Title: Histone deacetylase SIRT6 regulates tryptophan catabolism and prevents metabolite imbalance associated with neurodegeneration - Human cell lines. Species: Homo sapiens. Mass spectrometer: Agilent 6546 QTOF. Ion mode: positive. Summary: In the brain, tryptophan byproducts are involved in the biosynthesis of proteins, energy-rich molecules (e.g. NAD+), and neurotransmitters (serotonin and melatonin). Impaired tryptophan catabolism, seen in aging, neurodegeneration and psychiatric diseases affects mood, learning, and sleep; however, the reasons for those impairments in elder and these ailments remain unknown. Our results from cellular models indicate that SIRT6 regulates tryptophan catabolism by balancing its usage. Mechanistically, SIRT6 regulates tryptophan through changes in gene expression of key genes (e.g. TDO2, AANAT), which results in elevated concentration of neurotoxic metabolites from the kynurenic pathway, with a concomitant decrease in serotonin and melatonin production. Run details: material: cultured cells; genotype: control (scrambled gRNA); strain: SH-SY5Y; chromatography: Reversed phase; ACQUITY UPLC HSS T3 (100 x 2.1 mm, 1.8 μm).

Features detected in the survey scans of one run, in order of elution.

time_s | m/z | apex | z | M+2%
644 | 257.057 | 3.1e4 | - | -
644 | 295.012 | 2.7e4 | - | -
644 | 301.198 | 2.3e4 | - | -
644 | 283.114 | 2.1e4 | - | -
645 | 277.127 | 4.4e4 | - | -
645 | 213.102 | 3.9e4 | - | -
645 | 322.185 | 3.7e4 | - | -
646 | 917.067 | 3.3e4 | - | -
649 | 59.049 | 2.9e4 | - | -
649 | 236.222 | 2.6e4 | - | -
649 | 763.680 | 2.0e4 | - | -
650 | 345.274 | 1.0e5 | 1 | -
650 | 230.247 | 5.6e4 | - | -
650 | 367.256 | 4.6e4 | - | -
650 | 342.263 | 2.1e4 | - | -
651 | 158.154 | 8.3e4 | - | -
651 | 457.131 | 7.2e4 | - | -
651 | 406.201 | 3.0e4 | - | -
651 | 386.289 | 1.8e4 | - | -
652 | 118.094 | 3.4e4 | - | -
652 | 237.157 | 2.8e4 | - | -
652 | 215.175 | 2.4e4 | - | -
655 | 258.206 | 3.3e4 | - | -
657 | 643.224 | 4.4e4 | 1 | -
659 | 365.277 | 1.2e5 | - | -
659 | 205.120 | 2.2e4 | - | -
659 | 758.683 | 2.0e4 | - | -
660 | 763.345 | 2.1e4 | - | -
661 | 302.305 | 4.1e4 | - | -
661 | 346.331 | 2.6e4 | - | -
661 | 942.477 | 2.2e4 | - | -
662 | 261.109 | 5.4e4 | - | -
662 | 151.111 | 3.2e4 | - | -
662 | 255.159 | 2.7e4 | - | -
664 | 876.065 | 2.8e4 | - | -
664 | 257.172 | 2.4e4 | - | -
664 | 271.153 | 2.0e4 | - | -
664 | 313.198 | 1.7e4 | - | -
665 | 758.013 | 1.9e4 | 1 | -
666 | 200.237 | 3.9e4 | - | -
666 | 258.279 | 3.8e4 | - | -
666 | 669.203 | 3.5e4 | - | -
666 | 414.332 | 3.0e4 | - | -
669 | 185.153 | 1.2e5 | 1 | -
669 | 230.211 | 3.7e4 | - | -
669 | 167.143 | 3.2e4 | - | -
669 | 202.180 | 2.0e4 | - | -
670 | 335.105 | 1.1e5 | 1 | 6
670 | 233.151 | 2.9e4 | - | -
670 | 193.158 | 2.8e4 | - | -
670 | 388.305 | 1.8e4 | - | -
670 | 645.658 | 1.7e4 | - | -
671 | 172.169 | 6.3e4 | - | -
671 | 875.395 | 2.9e4 | - | -
672 | 205.143 | 7.2e4 | - | -
672 | 941.975 | 3.4e4 | - | -
674 | 758.348 | 2.0e4 | - | -
674 | 826.062 | 1.9e4 | - | -
675 | 158.154 | 1.5e5 | - | -
675 | 250.177 | 9.9e4 | 1 | -
675 | 273.253 | 2.8e4 | 1 | -
676 | 228.195 | 9.1e4 | 1 | -
676 | 344.279 | 5.5e4 | - | -
677 | 214.252 | 5.0e4 | - | -
677 | 339.177 | 3.4e4 | - | -
677 | 184.169 | 1.7e4 | - | -
679 | 347.326 | 1.2e5 | 1 | -
679 | 252.229 | 4.4e4 | - | -
679 | 242.284 | 4.1e4 | - | -
679 | 199.180 | 3.5e4 | - | -
679 | 457.435 | 2.8e4 | - | -
679 | 297.130 | 2.7e4 | - | -
680 | 826.396 | 2.4e4 | - | -
680 | 876.400 | 2.0e4 | - | -
681 | 228.268 | 3.9e4 | - | -
681 | 875.730 | 3.1e4 | - | -
682 | 224.146 | 1.3e5 | 1 | -
682 | 211.130 | 2.1e4 | - | -
684 | 283.094 | 4.9e4 | - | -
684 | 157.122 | 3.6e4 | - | -
684 | 306.169 | 3.2e4 | - | -
684 | 353.138 | 2.6e4 | - | -
684 | 261.111 | 2.0e4 | - | -
684 | 278.138 | 2.0e4 | - | -
685 | 198.185 | 6.9e4 | - | -
685 | 207.135 | 4.5e4 | - | -
686 | 227.164 | 2.1e4 | - | -
686 | 978.472 | 1.7e4 | - | -
689 | 294.240 | 3.8e4 | - | -
689 | 372.310 | 2.4e4 | - | -
690 | 61.039 | 8.0e4 | - | -
690 | 194.151 | 7.7e4 | - | -
690 | 255.159 | 4.1e4 | - | -
690 | 173.182 | 2.5e4 | - | -
690 | 977.970 | 1.8e4 | - | -
690 | 772.379 | 1.7e4 | - | -
691 | 265.141 | 6.2e4 | - | -
691 | 920.495 | 4.4e4 | - | -
691 | 967.481 | 4.2e4 | 2 | -
691 | 745.249 | 2.0e4 | - | -
692 | 184.169 | 7.8e4 | - | -
692 | 658.237 | 6.6e4 | - | -
692 | 315.214 | 2.2e4 | - | -
692 | 826.731 | 1.7e4 | - | -
694 | 223.063 | 1.4e5 | 1 | -
695 | 118.094 | 3.4e4 | - | -
695 | 181.122 | 2.2e4 | - | -
696 | 355.245 | 7.9e4 | - | -
696 | 333.263 | 4.0e4 | - | -
697 | 919.993 | 6.9e4 | 1 | -
697 | 180.136 | 5.8e4 | - | -
699 | 930.984 | 3.7e4 | - | -
700 | 251.125 | 5.2e4 | - | -
700 | 613.330 | 3.4e4 | - | -
700 | 645.323 | 2.3e4 | - | -
700 | 589.315 | 1.9e4 | - | -
700 | 704.691 | 1.8e4 | - | -
701 | 273.091 | 5.5e4 | - | -
701 | 966.980 | 4.4e4 | - | -
701 | 236.164 | 3.2e4 | - | -
701 | 409.178 | 3.0e4 | - | -
701 | 883.468 | 2.8e4 | - | -
701 | 274.092 | 2.3e4 | - | -
701 | 349.198 | 1.7e4 | - | -
702 | 255.159 | 1.3e5 | - | -
702 | 272.187 | 1.1e5 | - | -
702 | 300.216 | 9.2e4 | 1 | -
702 | 249.206 | 8.3e4 | - | -
702 | 800.949 | 5.6e4 | - | -
702 | 239.164 | 4.2e4 | - | -
702 | 266.232 | 2.5e4 | - | -
702 | 294.263 | 2.4e4 | - | -
704 | 277.141 | 8.9e4 | - | -
704 | 293.114 | 2.9e4 | - | -
705 | 214.089 | 1.2e5 | 1 | -
705 | 351.214 | 1.1e5 | 1 | -
705 | 274.183 | 2.4e4 | - | -
706 | 455.383 | 3.2e4 | - | -
706 | 644.989 | 2.4e4 | - | -
706 | 588.980 | 2.2e4 | - | -
706 | 244.263 | 1.9e4 | - | -
707 | 225.148 | 2.5e4 | - | -
709 | 270.315 | 8.0e4 | - | -
709 | 801.451 | 4.9e4 | 2 | -
709 | 613.665 | 2.9e4 | - | -
709 | 892.473 | 1.8e4 | - | -
710 | 930.482 | 4.1e4 | - | -
710 | 337.235 | 2.4e4 | - | -
710 | 891.658 | 1.7e4 | - | -
711 | 367.152 | 8.8e4 | 1 | -
711 | 389.135 | 7.4e4 | - | -
711 | 349.142 | 4.5e4 | - | -
711 | 201.185 | 3.1e4 | - | -
711 | 882.967 | 2.9e4 | 1 | -
711 | 801.973 | 1.7e4 | - | -
712 | 919.491 | 7.5e4 | - | -
712 | 704.357 | 1.7e4 | 1 | -
714 | 659.239 | 1.9e4 | - | -
715 | 811.951 | 5.7e4 | - | -
715 | 309.225 | 4.7e4 | - | -
715 | 110.008 | 1.8e4 | - | -
716 | 229.119 | 3.2e4 | - | -
716 | 918.686 | 1.9e4 | - | -
717 | 300.289 | 5.9e4 | - | -
717 | 891.970 | 2.1e4 | - | -
717 | 360.310 | 1.9e4 | - | -
717 | 890.964 | 1.9e4 | - | -
719 | 304.175 | 1.2e5 | 1 | -
719 | 332.206 | 8.3e4 | - | -
719 | 113.060 | 4.1e4 | - | -
719 | 931.486 | 2.6e4 | - | -
719 | 454.155 | 2.2e4 | - | -
720 | 277.179 | 1.4e5 | - | -
720 | 262.143 | 5.4e4 | - | -
720 | 265.104 | 5.3e4 | - | -
720 | 274.183 | 2.2e4 | - | -
721 | 251.161 | 9.0e4 | - | -
721 | 283.115 | 8.0e4 | - | -
721 | 278.159 | 5.5e4 | - | -
721 | 802.444 | 4.3e4 | - | -
721 | 306.190 | 3.6e4 | - | -
721 | 187.096 | 3.4e4 | - | -
722 | 295.187 | 5.9e4 | - | -
722 | 233.151 | 3.9e4 | - | -
722 | 211.169 | 3.4e4 | - | -
722 | 137.132 | 3.2e4 | - | -
722 | 891.466 | 1.7e4 | - | -
724 | 309.203 | 5.8e4 | - | -
724 | 534.963 | 2.4e4 | - | -
724 | 613.999 | 1.8e4 | - | -
725 | 812.452 | 5.1e4 | 2 | -
725 | 157.122 | 2.3e4 | - | -
726 | 371.326 | 1.4e5 | 1 | -
726 | 393.308 | 4.8e4 | 1 | -
726 | 90.055 | 2.5e4 | - | -
726 | 802.945 | 2.3e4 | - | -
726 | 933.507 | 2.2e4 | - | -
726 | 801.972 | 1.7e4 | 1 | -
727 | 893.481 | 3.8e4 | 2 | -
729 | 708.398 | 6.2e4 | 2 | -
